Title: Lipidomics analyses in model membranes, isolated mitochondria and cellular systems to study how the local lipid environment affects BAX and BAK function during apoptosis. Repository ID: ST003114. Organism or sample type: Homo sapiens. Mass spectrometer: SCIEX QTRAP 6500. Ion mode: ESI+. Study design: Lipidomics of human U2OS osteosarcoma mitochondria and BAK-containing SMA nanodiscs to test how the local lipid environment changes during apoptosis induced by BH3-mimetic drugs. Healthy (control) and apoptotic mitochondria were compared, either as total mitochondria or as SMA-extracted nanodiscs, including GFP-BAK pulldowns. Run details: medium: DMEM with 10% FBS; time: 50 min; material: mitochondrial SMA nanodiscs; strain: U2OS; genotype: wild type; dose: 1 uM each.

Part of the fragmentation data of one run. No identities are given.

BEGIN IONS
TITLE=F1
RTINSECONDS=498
704.4 14
732.1 40
732.4 54
732.6 58
733.2 20
733.6 22
746.5 17
758.2 36
758.4 45
758.6 46
758.8 38
759.4 17
760.2 86
760.5 100
760.7 98
761.2 28
761.4 33
761.7 34
786.6 37
787.2 16
787.5 17
787.7 17
END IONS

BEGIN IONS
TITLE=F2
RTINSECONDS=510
704.5 14
732.4 43
733.5 19
734.5 14
746.6 15
758.1 26
758.4 39
758.7 39
759.2 15
759.5 19
759.8 22
760.1 53
760.4 78
760.7 100
761.3 30
761.6 39
786.1 23
786.4 34
786.8 35
787.3 14
787.7 17
796.5 14
END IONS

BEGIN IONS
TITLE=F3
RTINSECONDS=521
730.3 15
730.7 13
732.4 62
732.8 46
733.2 17
733.4 18
733.7 21
746.2 14
746.6 18
758.2 35
758.6 42
760.1 78
760.4 100
760.7 100
761.1 26
761.6 46
786.0 16
786.5 41
786.8 32
787.7 19
796.5 15
796.7 15
END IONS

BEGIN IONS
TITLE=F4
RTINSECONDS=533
706.6 13
732.2 60
732.5 56
732.7 53
733.1 16
733.3 19
733.5 22
733.8 15
746.5 18
758.1 24
758.4 37
758.6 40
759.5 14
760.1 68
760.3 72
760.6 100
761.2 35
761.6 36
786.5 36
787.6 14
796.3 13
796.7 19
END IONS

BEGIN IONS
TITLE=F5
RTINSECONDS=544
706.6 17
730.6 20
732.0 36
732.3 57
732.6 80
733.2 23
733.6 34
734.5 17
746.4 21
758.3 35
758.6 44
759.6 18
760.1 69
760.4 100
760.7 99
761.1 31
761.6 50
786.1 26
786.4 43
786.7 45
796.3 20
796.7 23
END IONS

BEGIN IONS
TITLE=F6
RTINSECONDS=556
730.5 14
732.2 51
732.6 57
733.1 16
733.4 19
733.7 20
746.4 14
746.7 15
758.3 35
758.7 37
759.4 17
759.6 19
760.5 100
761.2 36
761.6 40
784.5 14
786.6 43
787.3 16
787.6 17
787.8 18
796.2 17
796.6 18
END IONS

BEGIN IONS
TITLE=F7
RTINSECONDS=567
706.2 13
730.3 15
730.6 18
732.1 55
732.6 67
733.3 24
733.7 23
746.3 20
746.7 22
758.3 39
758.7 37
759.3 13
759.5 17
760.1 61
760.5 100
761.3 30
761.6 36
786.5 35
787.4 16
787.8 14
796.3 15
796.7 17
END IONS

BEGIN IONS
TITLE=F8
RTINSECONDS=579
706.1 17
706.5 18
730.2 17
730.4 16
730.7 21
732.3 81
732.6 85
733.3 29
733.6 31
734.4 18
746.4 19
746.7 21
758.5 40
759.8 23
760.4 100
760.7 88
761.5 38
786.2 32
786.6 49
787.4 18
787.7 20
796.6 22
END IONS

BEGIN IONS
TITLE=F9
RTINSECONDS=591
706.3 15
706.6 17
732.2 61
732.6 67
733.3 21
733.6 21
733.8 18
734.6 15
758.0 23
758.3 36
758.6 50
759.2 17
759.5 23
760.1 80
760.5 100
761.1 30
761.5 39
786.1 24
786.5 38
786.8 33
787.7 15
796.7 16
END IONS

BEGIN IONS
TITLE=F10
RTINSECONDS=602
730.6 16
732.5 68
733.1 21
733.4 27
733.7 25
746.3 15
746.7 16
758.1 28
758.3 39
758.6 39
760.4 100
760.8 84
761.2 36
761.7 45
784.3 15
784.7 15
786.2 30
786.4 40
786.7 38
787.5 18
787.8 14
796.7 17
END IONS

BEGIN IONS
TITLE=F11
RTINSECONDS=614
730.5 13
732.2 42
732.5 39
732.7 38
733.2 14
733.5 18
733.7 18
746.5 13
758.1 24
758.5 34
759.4 14
759.9 33
760.4 100
760.7 82
761.1 25
761.6 39
784.5 12
786.2 22
786.6 33
787.6 12
796.3 13
796.6 15
END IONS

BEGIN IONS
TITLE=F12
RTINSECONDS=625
706.5 14
718.6 16
732.4 60
733.1 18
733.6 27
734.6 16
746.3 15
746.5 15
746.7 14
758.1 28
758.3 31
758.5 36
758.7 33
759.5 14
760.6 100
761.2 28
761.5 46
761.8 48
786.2 23
786.6 25
796.2 17
796.6 19
END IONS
